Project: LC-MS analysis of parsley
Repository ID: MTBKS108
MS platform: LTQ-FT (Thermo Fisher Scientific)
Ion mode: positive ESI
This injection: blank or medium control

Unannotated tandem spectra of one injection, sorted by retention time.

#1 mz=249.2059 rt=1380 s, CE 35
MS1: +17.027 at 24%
101.0167 8
115.0158 62
117.0205 19
173.1610 100
174.9588 14
191.1072 7
193.1435 15
203.1807 12
204.9684 6
208.0690 5
208.9338 4
221.1097 5
231.0723 61

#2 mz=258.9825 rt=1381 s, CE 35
184.9733 10
218.0187 100
240.0997 6
241.1546 10

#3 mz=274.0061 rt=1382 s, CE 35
118.0285 11
135.0957 9
148.9492 10
159.0290 6
177.0047 8
185.1071 10
192.2059 5
199.0847 11
213.2307 9
214.8609 13
229.9743 6
231.1440 12
232.0917 18
232.9311 90
250.8372 19
255.0989 40
256.1530 100
257.1520 16
265.1799 9

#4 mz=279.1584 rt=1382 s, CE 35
149.0483 20
166.9491 8
204.8169 100
237.7521 17
261.0191 9

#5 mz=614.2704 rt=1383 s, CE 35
472.7707 34
485.4000 23
525.8892 19
534.8682 58
535.7753 42
540.9257 15
543.1476 22
559.3442 34
571.0993 45
572.4837 12
573.6859 26
577.8320 60
578.5487 34
595.7162 100
596.9049 89
597.5276 96
604.8438 26

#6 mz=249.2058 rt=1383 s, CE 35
114.9186 40
117.0540 11
172.9973 100
175.0867 10
192.9826 12
203.0715 15
205.2305 7
208.0727 13
221.0881 8
230.9997 36

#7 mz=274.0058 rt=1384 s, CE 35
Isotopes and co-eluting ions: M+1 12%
121.0994 8
123.1534 8
149.1022 27
157.0547 9
163.1802 5
173.0720 6
181.1738 7
191.0318 9
197.2400 13
203.2224 5
214.1686 7
215.2744 12
217.1966 13
229.9189 7
231.2102 14
232.9843 100
246.1857 10
250.9976 16
255.1773 51
256.0494 55
262.1890 6
265.2032 27

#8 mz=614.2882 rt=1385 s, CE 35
447.3055 11
485.8482 10
533.9167 13
542.9922 8
550.3774 40
566.7740 47
567.9181 81
570.9205 82
577.7162 71
589.1723 29
593.2511 51
595.8757 88
597.0707 33
602.4821 100

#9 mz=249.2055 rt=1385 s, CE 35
101.0459 8
114.8633 41
116.9588 16
173.1820 100
175.0337 17
178.8380 4
193.1054 8
198.9878 4
203.1013 16
204.9862 5
207.8991 13
208.9050 4
213.2130 5
221.1735 18
225.7419 4
226.7682 4
231.0621 29
233.0092 4

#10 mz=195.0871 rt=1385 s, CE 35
133.0211 5
138.0579 100
151.1153 5
176.9805 58

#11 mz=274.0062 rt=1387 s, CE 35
95.0505 7
135.0468 10
136.1636 4
144.9894 5
150.1787 14
153.1826 9
163.0531 5
174.9546 7
201.2362 9
215.2472 8
217.0607 30
229.1134 7
230.2518 6
231.1785 19
232.9553 100
245.3031 15
246.0985 22
251.0748 26
255.1318 99
256.0527 94
257.3152 9
268.0970 5

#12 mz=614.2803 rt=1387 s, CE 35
436.7781 12
463.3914 14
484.2830 9
485.5186 48
487.3526 6
525.4621 25
549.5826 9
558.7217 6
560.3017 46
561.5172 100
564.1014 13
567.9571 5
572.8737 16
577.8738 11
590.5804 21
596.1138 51
597.0682 35
604.8062 6

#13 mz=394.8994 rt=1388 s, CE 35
119.0571 15
171.9268 10
173.1521 10
231.2762 12
255.2675 10
265.0673 28
277.9379 8
282.1599 9
293.0551 52
297.2831 25
310.7185 10
313.0242 8
333.0112 14
336.1461 31
338.0500 16
339.0628 33
349.1740 47
351.2328 10
353.9873 100
370.8686 13
377.2393 87
379.2678 15

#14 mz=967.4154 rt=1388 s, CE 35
858.7530 26
910.8387 100

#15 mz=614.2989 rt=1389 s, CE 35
287.1611 33
428.8616 17
484.1246 10
485.4561 32
488.9388 6
521.0300 8
522.1602 17
558.8085 14
568.0264 6
569.4777 9
572.5447 31
573.8777 5
578.1235 13
578.7634 13
585.0089 100
586.1004 27
593.0104 38
595.8260 70
596.6843 58
598.6696 34
600.1143 15
605.9655 13

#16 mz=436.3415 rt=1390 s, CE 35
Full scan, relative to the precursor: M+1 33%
331.2669 5
390.1388 9
390.9555 100
393.2037 4
394.8809 9
418.1325 8

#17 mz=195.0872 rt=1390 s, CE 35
137.9855 100
151.0793 5
176.8842 63

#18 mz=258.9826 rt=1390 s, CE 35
184.9980 6
217.9430 100
241.0515 14

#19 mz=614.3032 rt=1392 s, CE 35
337.2186 18
356.1933 13
357.2578 8
444.0438 11
458.1511 36
521.4029 13
529.7579 29
532.4862 20
552.7874 8
572.2019 29
577.8497 47
578.7316 42
585.8494 19
588.6566 9
589.8391 19
595.9412 100
596.6204 5
597.2573 8
604.8193 13

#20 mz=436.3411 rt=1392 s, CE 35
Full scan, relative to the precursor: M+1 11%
149.0220 6
390.4198 13
391.1643 100
394.9145 7
417.8539 6
418.9219 5

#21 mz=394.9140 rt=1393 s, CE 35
147.1349 26
154.9196 14
163.1747 6
204.8712 5
219.2590 5
226.0114 6
248.8183 5
277.8308 17
282.8468 6
290.3474 9
293.1244 16
295.9708 9
307.9796 5
311.0211 40
339.0801 23
349.3317 17
350.9823 6
353.6939 100
359.1931 14
377.1291 25
379.1994 5

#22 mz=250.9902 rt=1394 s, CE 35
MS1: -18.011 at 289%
136.1164 9
172.9304 6
175.0715 12
180.2023 4
180.9422 4
208.9616 37
210.0117 60
223.0376 6
226.9385 20
227.9501 16
233.0422 100
234.8819 17

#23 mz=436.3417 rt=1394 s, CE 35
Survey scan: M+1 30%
390.4064 21
391.1529 100
418.3375 5

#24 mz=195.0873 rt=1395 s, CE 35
88.9342 5
132.9680 4
138.0459 100
151.0164 7
176.8795 61

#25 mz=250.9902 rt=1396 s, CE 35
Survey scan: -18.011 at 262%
117.0920 4
135.0506 4
136.0606 10
137.0707 6
145.0991 5
174.8623 11
176.9371 4
180.1012 7
181.0357 7
205.1980 7
207.0463 6
208.9228 43
209.9878 42
222.1176 4
223.1095 7
226.9255 13
227.8932 17
232.9500 100
234.8768 16
235.9366 5

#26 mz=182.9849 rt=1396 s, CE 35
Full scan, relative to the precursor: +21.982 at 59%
141.8834 100

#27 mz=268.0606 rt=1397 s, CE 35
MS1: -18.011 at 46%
212.0986 100
226.9773 24
239.7852 7
250.0739 31
250.8454 5
252.0772 13

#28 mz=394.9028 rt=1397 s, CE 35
126.8590 6
222.8745 6
249.1728 19
251.2966 10
255.9880 10
267.1239 16
269.2119 9
285.3278 8
298.1714 8
310.9990 22
339.1598 20
344.1007 8
346.2835 10
349.0079 35
353.0048 14
354.0035 100
358.3334 6
366.7292 6
376.4176 23
377.3158 34
383.1043 13
385.9416 22

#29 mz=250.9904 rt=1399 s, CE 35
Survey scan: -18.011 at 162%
98.9549 6
117.0537 11
136.1006 22
137.1419 5
175.0088 23
180.0874 10
181.0520 5
195.1835 9
207.0888 11
208.9281 57
209.9776 73
223.2058 14
226.9464 21
227.9380 20
232.2837 10
233.1284 100
234.9906 36

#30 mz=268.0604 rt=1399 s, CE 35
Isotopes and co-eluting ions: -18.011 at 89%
212.1484 100
227.0102 22
240.0701 7
250.1591 18
252.2067 5

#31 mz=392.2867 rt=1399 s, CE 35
148.9860 100
149.9514 58
166.8915 19
167.9902 10
178.9300 5
206.1901 13
260.0125 8
266.0013 7
267.0775 5
278.9737 39
280.1864 28
291.1984 6
302.9284 29
328.7955 6
341.7303 11
346.0291 7
350.8616 15
352.0599 10
356.1820 11
375.2669 15
377.0000 8
380.1348 8

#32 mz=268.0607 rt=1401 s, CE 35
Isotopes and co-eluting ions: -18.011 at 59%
212.0745 100
226.9342 32
244.9811 4
249.2383 6
249.9995 37
252.1451 12

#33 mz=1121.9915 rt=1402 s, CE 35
766.2986 8
778.1578 12
877.1851 4
878.2068 43
879.3071 5
890.2114 28
970.0605 4
990.1721 100
991.2419 17

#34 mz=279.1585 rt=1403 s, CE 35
148.9226 26
167.0160 6
204.9241 100
237.7418 18
261.0101 8

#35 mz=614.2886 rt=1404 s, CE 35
347.9645 27
393.7108 11
528.8799 55
545.3446 10
571.8691 6
572.9243 29
573.8231 11
578.6077 31
587.5185 14
596.2469 100
599.7186 34
606.2338 44

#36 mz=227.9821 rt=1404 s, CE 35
186.9306 100
210.0348 15

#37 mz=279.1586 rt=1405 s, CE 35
149.0310 33
166.9109 7
204.9219 100
237.8459 18
261.0963 7

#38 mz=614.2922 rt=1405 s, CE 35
221.0100 10
222.9303 21
271.1133 14
477.0358 43
503.8191 9
538.3629 23
552.2425 33
555.9387 34
567.8617 89
577.9395 73
578.6006 7
596.2847 100
597.1855 9
599.7637 44
604.9413 25

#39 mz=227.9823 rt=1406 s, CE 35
186.9034 100
210.1055 9

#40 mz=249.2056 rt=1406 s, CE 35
100.9670 6
115.0151 30
116.9235 15
173.1085 100
174.9189 9
193.1363 4
203.1195 11
206.8861 6
207.9495 5
220.9497 9
231.1571 31
232.8309 4

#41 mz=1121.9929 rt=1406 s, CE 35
758.1965 5
766.1217 5
778.0829 8
779.2035 7
878.2252 15
879.1798 15
890.1659 36
990.1448 100
991.1691 12

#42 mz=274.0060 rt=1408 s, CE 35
107.0879 10
135.0091 15
149.0121 14
162.9844 7
172.0957 8
175.0884 7
189.1851 10
189.9679 20
203.0865 38
215.9287 13
217.0600 13
218.2747 11
228.1139 14
229.1192 8
231.0713 26
232.2632 24
232.9419 92
238.0872 8
243.0912 7
246.1695 32
250.9486 21
256.1447 100

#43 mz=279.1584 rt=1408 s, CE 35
148.9404 34
204.8127 100
238.0001 13
261.1859 5

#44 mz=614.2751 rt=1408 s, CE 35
286.9564 10
309.0463 12
314.7074 6
476.0557 28
497.8261 37
536.5974 38
545.8635 77
558.1204 7
558.7617 6
568.6330 25
572.7993 100
576.9910 11
577.7154 31
586.2636 11
587.2529 21
589.4440 38
593.7169 12
595.7717 83
596.5977 21
599.9819 5

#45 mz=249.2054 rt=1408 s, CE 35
114.9978 28
116.9521 7
173.0411 100
174.9733 4
189.1471 5
203.1155 10
207.0861 5
226.7428 4
231.0876 28

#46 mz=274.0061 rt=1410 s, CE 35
133.0683 8
135.0553 6
177.0833 12
186.9219 4
189.0834 8
195.2055 6
203.1871 8
213.2323 4
231.8632 15
232.9841 100
237.2125 6
250.9073 12
256.3123 9
257.0132 9
258.2099 4
264.8298 12

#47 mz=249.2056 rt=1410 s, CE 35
114.9846 30
116.9933 9
173.0615 100
175.0330 10
193.1336 14
206.9095 6
207.9965 7
209.0518 5
221.0376 7
230.9548 36

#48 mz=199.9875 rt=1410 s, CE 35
111.1121 5
158.8904 100
181.8800 4

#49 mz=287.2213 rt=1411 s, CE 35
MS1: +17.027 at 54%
124.9234 11
149.0171 7
163.1361 8
171.0617 10
175.0463 15
186.9696 8
191.0289 6
199.1874 7
209.1078 7
213.0938 9
223.0067 7
224.9614 25
227.2417 6
231.0171 18
241.1086 7
245.9354 29
253.0126 6
269.1596 100
270.0358 17
271.0815 9
272.7398 12
278.8993 7

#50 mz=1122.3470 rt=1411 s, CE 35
413.9653 7
767.4795 7
778.3459 12
779.2147 5
870.0123 5
878.0986 29
879.1488 14
890.1501 52
891.1863 12
970.1008 4
990.1619 100
991.1688 36

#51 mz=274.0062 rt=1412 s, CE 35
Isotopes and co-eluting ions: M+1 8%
121.0837 8
123.0686 5
133.0637 6
148.9438 11
169.2094 5
185.0376 11
191.1660 9
199.0086 8
203.1566 7
213.0727 9
215.0544 11
217.1435 17
233.1175 100
245.2422 21
246.2061 15
246.9579 11
250.9518 41
255.2530 65
256.0497 46
256.9538 5
258.0246 9
264.9704 17

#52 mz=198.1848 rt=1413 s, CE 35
66.9605 17
68.9795 30
79.0586 22
80.9603 46
83.0206 100
86.0482 19
93.0574 34
95.0980 46
97.1101 60
100.0071 15
104.9396 36
106.0199 33
107.0211 40
111.0647 24
114.0036 30
120.0824 16
121.1124 45
125.0266 15
127.9680 13
156.1937 13
156.9982 20
180.1763 27

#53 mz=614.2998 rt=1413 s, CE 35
262.2210 5
527.0161 5
552.7974 12
568.5788 13
571.7007 7
578.8002 6
595.8304 100
596.5248 22
599.9668 9
604.3292 8

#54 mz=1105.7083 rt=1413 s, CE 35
1091.2175 100

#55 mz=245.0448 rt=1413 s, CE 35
117.0230 7
132.0296 8
139.1192 5
143.1017 13
145.0374 5
146.1291 4
171.0998 14
175.2049 6
183.1106 5
197.8625 6
200.9374 14
203.2587 38
204.1068 15
215.0478 5
217.2109 31
225.8927 11
226.9576 100
228.2809 14
229.0773 15

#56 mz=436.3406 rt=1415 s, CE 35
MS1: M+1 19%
148.9808 13
278.7305 4
391.1613 100
394.8875 7
417.9895 11

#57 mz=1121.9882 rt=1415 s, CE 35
646.1880 4
666.1165 5
678.1970 8
765.9670 6
778.1705 9
779.1968 5
790.2606 6
878.3115 39
879.2399 11
890.1190 52
970.2560 6
990.1306 100
991.2300 14
1008.2581 4
1029.4613 4

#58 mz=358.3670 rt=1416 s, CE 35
296.2289 7
316.9697 5
340.4084 100

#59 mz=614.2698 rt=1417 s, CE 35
207.0328 24
484.3648 10
501.0539 15
507.4409 10
532.9758 23
535.3832 31
541.5604 49
547.9597 32
556.8193 36
567.3059 13
569.2629 36
572.8361 69
573.8640 18
576.8293 46
577.9587 18
586.0185 19
586.8459 100
595.6640 82
596.2869 20
596.9263 24
598.5926 24
606.7776 15

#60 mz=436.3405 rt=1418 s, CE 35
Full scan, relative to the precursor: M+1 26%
149.1153 5
389.8148 5
391.0536 100
394.9164 7
417.7434 5

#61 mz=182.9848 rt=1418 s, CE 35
141.8845 100

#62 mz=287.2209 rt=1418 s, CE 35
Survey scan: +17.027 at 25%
124.9104 13
149.0346 20
160.9544 16
175.0947 21
187.0467 16
191.0689 12
199.0363 16
210.1939 8
225.0187 32
226.2723 9
231.2630 10
241.1263 19
244.9651 12
245.9297 65
246.8336 12
251.1682 9
263.7191 18
265.9069 21
268.3195 100
269.1967 90
269.9917 10
271.0996 22

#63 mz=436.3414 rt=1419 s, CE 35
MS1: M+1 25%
391.1603 100
394.9742 6
418.0156 7
